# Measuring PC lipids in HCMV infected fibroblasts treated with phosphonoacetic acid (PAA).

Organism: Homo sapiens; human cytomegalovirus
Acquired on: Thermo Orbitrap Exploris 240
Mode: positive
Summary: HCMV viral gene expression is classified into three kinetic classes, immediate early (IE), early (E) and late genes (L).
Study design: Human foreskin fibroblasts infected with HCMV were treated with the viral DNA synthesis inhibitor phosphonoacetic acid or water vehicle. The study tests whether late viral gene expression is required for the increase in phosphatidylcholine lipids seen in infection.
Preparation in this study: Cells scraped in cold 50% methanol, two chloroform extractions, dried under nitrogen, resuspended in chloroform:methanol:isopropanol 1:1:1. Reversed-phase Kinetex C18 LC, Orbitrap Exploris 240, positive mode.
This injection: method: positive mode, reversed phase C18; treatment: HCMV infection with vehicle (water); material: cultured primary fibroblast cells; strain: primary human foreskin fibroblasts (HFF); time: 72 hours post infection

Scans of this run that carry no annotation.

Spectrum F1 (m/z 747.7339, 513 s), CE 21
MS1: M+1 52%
#m/z,интенсивность
86.0965,16
102.1277,313
104.1070,14
184.0732,999
185.0769,84
186.0778,12
250.2531,18
262.2527,193
264.2682,15
280.2632,40
598.5931,15
606.5535,34
610.5918,51
628.6019,302
629.6069,19
646.6122,152
747.7357,19

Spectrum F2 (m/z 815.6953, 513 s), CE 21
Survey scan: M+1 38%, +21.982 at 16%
#m/z,интенсивность
86.0964,18
184.0732,999
185.0769,71
186.0777,18
815.7022,471

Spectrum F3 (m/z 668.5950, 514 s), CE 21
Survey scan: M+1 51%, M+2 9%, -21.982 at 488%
#m/z,интенсивность
74.0964,30
668.5945,999

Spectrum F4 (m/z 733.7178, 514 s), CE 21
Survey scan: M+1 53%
#m/z,интенсивность
88.1121,999
102.1277,17
148.0066,14
184.0733,681
185.0771,85
262.2525,126
280.2644,25
315.9141,15
370.3398,30
593.5846,16
620.3932,16
628.6015,269
646.6139,123
733.7190,60

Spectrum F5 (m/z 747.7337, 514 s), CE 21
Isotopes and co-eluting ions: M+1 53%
#m/z,интенсивность
86.0965,21
102.1277,129
103.1310,20
184.0733,999
185.0773,33
186.0777,13
262.2525,56
263.2560,29
628.6028,22
629.6060,136
646.6134,12
647.6153,50

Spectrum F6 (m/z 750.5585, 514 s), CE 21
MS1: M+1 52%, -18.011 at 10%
#m/z,интенсивность
88.1120,999
184.0734,33
607.3906,13
663.4528,16
750.5582,524

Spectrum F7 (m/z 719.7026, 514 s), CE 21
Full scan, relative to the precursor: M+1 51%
#m/z,интенсивность
82.8932,65
167.1920,61
184.0733,999
262.2529,471
283.1609,60
450.6619,70
604.5382,132
605.5490,149
610.5924,63
628.6027,854
646.6149,366

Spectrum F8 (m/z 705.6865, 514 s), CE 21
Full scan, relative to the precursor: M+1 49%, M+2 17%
#m/z,интенсивность
93.0871,108
184.0734,999
262.2534,272
628.6004,579
646.6124,359
656.3781,92

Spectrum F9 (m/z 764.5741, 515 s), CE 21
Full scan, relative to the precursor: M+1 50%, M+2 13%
#m/z,интенсивность
85.1012,11
102.1276,999
607.3887,18
663.4519,16
764.5740,391

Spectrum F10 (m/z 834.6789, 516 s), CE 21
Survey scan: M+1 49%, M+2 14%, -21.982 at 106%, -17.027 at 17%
#m/z,интенсивность
834.6785,999

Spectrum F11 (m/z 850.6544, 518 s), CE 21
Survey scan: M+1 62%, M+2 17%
#m/z,интенсивность
184.0734,67
667.6228,7
709.6138,11
791.6152,8
850.6536,999

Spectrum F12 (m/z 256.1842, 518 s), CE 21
#m/z,интенсивность
88.0757,7
102.0913,8
194.0092,56
256.1841,999

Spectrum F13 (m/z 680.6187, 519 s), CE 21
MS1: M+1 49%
#m/z,интенсивность
88.1121,999
92.9486,17
118.1577,20
288.8262,19
310.3093,17
327.3368,42
374.2922,16
454.7339,16
593.5969,166
594.0643,19
663.4557,43
665.6419,18
680.6181,163

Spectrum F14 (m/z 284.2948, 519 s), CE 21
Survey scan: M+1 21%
#m/z,интенсивность
284.0562,11
284.2946,999

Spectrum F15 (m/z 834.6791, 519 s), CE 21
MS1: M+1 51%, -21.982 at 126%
#m/z,интенсивность
146.9819,173
156.1385,56
184.0732,467
207.9975,68
264.2683,518
282.2791,60
391.6772,46
484.3381,46
615.2033,47
632.5720,50
640.6389,129
642.6581,48
654.5465,82
654.6119,748
658.6508,233
661.1793,44
676.6611,69
778.6050,999
779.6140,48
820.7018,370

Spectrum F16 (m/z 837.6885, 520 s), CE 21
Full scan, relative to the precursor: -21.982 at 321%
#m/z,интенсивность
146.9815,34
184.0733,167
207.9984,16
252.2685,71
264.2685,999
265.2718,10
282.2790,121
292.3000,17
394.4047,11
628.6400,32
633.5793,20
640.6383,197
641.6440,13
642.6550,48
653.5486,26
655.5580,34
655.6232,40
658.6489,519
659.6502,27
676.6597,90
779.5378,13
779.6227,48
820.7018,967
821.7019,41
837.6893,11

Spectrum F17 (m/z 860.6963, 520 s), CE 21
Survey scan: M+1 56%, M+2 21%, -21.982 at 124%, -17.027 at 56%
#m/z,интенсивность
860.6941,999

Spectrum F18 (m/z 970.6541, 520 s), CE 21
#m/z,интенсивность
114.8672,16
146.9816,22
441.1725,16
652.6004,31
692.2740,15
730.1629,16
776.5934,55
834.6790,999
835.6765,165
856.5040,41
970.6426,116

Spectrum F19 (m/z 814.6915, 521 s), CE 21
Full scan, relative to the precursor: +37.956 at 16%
#m/z,интенсивность
86.0964,20
184.0732,999
185.0769,87
264.2683,55
265.2721,48
266.2755,12
616.6272,13
629.5495,18
633.6374,13
634.6394,41
652.6510,10
673.6111,16
796.6924,101
814.7011,398

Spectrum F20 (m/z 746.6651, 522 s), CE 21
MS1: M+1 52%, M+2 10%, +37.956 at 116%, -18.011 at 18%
#m/z,интенсивность
102.1277,351
104.1070,12
125.0124,11
154.1596,11
184.0732,999
185.0770,13
605.5493,93
631.5660,22
734.6716,11

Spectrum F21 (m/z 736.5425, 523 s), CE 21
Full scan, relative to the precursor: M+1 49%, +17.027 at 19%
#m/z,интенсивность
85.9587,17
102.1277,35
119.1430,15
184.0730,39
191.9727,13
301.1471,16
468.1011,15
495.2653,47
499.2292,15
551.3273,96
557.4995,15
607.3879,115
616.6028,31
617.6058,22
663.4529,162
736.5416,999

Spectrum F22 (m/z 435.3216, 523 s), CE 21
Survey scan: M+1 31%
#m/z,интенсивность
85.8908,297
95.1270,274
110.8861,264
118.1296,284
121.9220,354
129.8916,301
184.1528,279
194.8457,298
239.1495,284
269.8980,307
314.9628,345
338.0744,283
418.1836,278
435.3250,999

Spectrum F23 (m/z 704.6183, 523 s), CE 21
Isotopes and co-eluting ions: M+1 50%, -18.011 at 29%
#m/z,интенсивность
87.1245,80
102.1278,94
128.1091,79
184.0734,999
194.8882,75
262.0257,78
272.2686,99
284.1964,84
333.3155,99
609.5703,83

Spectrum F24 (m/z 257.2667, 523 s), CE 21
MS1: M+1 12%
#m/z,интенсивность
77.8728,7
112.8413,7
124.9761,8
162.0697,9
194.0106,8
195.0133,17
196.0062,15
247.8714,8
257.2668,999

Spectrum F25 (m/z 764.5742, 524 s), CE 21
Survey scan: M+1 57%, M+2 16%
#m/z,интенсивность
102.1277,999
551.3288,11
607.3893,11
663.4527,13
764.5739,379

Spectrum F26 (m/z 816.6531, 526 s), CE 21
#m/z,интенсивность
86.0964,18
124.9996,11
184.0731,999
185.0768,106

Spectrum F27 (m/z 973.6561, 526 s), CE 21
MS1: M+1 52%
#m/z,интенсивность
146.9820,24
149.0276,10
185.0942,11
202.0900,18
388.9796,12
446.3404,11
606.3749,12
654.6158,529
655.6212,62
764.9514,12
778.6083,799
779.6157,70
837.6821,999
838.6894,122
973.6571,909

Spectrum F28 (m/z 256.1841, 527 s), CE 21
#m/z,интенсивность
88.0756,9
194.0092,57
256.1841,999

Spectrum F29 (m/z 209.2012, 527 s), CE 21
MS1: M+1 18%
#m/z,интенсивность
149.0232,52
209.2011,999

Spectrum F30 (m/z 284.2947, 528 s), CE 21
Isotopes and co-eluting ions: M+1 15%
#m/z,интенсивность
284.0555,15
284.2947,999

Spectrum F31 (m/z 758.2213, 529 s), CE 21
#m/z,интенсивность
128.1412,25
148.8402,23
149.0450,76
167.0552,45
184.0733,797
221.0845,83
224.8422,25
239.0944,58
281.0505,136
299.0616,286
341.0179,67
355.0706,119
359.0277,159
395.3526,40
415.0372,109
429.0894,130
503.1072,71
532.0698,24
733.1570,24
758.2212,999

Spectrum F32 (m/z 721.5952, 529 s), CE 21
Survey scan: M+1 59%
#m/z,интенсивность
184.0733,16
495.2653,5
551.3276,9
607.3918,13
663.4550,13
721.5949,999

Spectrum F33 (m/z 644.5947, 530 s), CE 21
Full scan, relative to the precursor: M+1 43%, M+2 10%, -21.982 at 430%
#m/z,интенсивность
644.5941,999

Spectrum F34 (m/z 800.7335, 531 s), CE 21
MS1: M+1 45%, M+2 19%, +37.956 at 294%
#m/z,интенсивность
85.1013,43
102.1277,552
184.0733,999
185.0770,37
241.1320,15
800.7355,346

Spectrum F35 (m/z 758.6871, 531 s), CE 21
#m/z,интенсивность
91.0575,29
94.0884,25
102.1277,32
149.0450,98
150.0448,32
167.0558,46
184.0733,999
189.8741,27
201.0197,27
221.0846,98
225.0430,79
239.0954,78
281.0515,195
282.0527,30
295.1032,31
299.0617,292
300.0631,42
313.3741,28
326.9652,35
341.0179,98
344.9758,55
355.0704,116
356.0705,56
359.0294,204
415.0363,173
416.0363,25
429.0886,180
430.0881,44
503.1062,131
504.1098,54
681.6025,37
721.4907,28
758.6867,824

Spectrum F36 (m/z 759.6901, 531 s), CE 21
#m/z,интенсивность
86.0965,34
117.9073,14
124.0096,18
137.9382,16
149.0450,43
158.0098,17
162.1268,15
184.0733,999
185.0768,26
221.0847,33
222.0280,15
239.0956,29
281.0515,51
282.0519,20
299.0610,77
300.0628,58
301.0614,17
341.0165,18
342.0178,16
343.0150,23
355.0706,36
356.0717,30
359.0281,45
360.0286,21
361.0267,23
415.0373,53
416.0360,37
417.0359,14
428.4145,13
429.0901,20
430.0896,33
503.1092,22
504.1089,21
759.6904,211

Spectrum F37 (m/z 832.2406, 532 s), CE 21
#m/z,интенсивность
91.0576,7
102.1278,6
126.8945,6
149.0450,56
164.0084,15
167.0554,22
170.1902,14
184.0733,55
202.0664,13
221.0843,122
225.0429,52
239.0948,90
266.9997,11
281.0513,90
285.0098,36
295.1033,25
299.0616,175
299.0833,9
341.0177,42
344.9769,19
355.0699,589
356.0703,24
359.0284,63
369.1232,9
396.3541,6
400.9846,18
415.0364,91
416.0405,7
418.9969,16
429.0887,65
489.0538,16
503.1064,47
577.1268,16
690.6365,24
789.5768,12
832.2401,999

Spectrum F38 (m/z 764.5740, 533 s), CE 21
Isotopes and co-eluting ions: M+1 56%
#m/z,интенсивность
102.1277,999
116.1070,15
607.3907,12
663.4530,15
764.5742,355

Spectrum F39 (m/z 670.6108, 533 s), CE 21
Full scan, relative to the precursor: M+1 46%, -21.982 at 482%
#m/z,интенсивность
74.0964,6
670.6099,999

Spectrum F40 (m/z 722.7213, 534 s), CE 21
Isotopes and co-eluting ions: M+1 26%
#m/z,интенсивность
102.1277,72
117.9295,32
157.9493,33
184.0734,87
264.2685,321
265.2723,213
277.1431,34
282.2787,45
283.2829,37
495.2663,306
551.3276,589
552.3322,76
607.3905,802
608.3937,138
613.6063,46
630.6179,106
631.6208,744
648.6266,53
649.6323,319
663.4531,999
664.4546,197
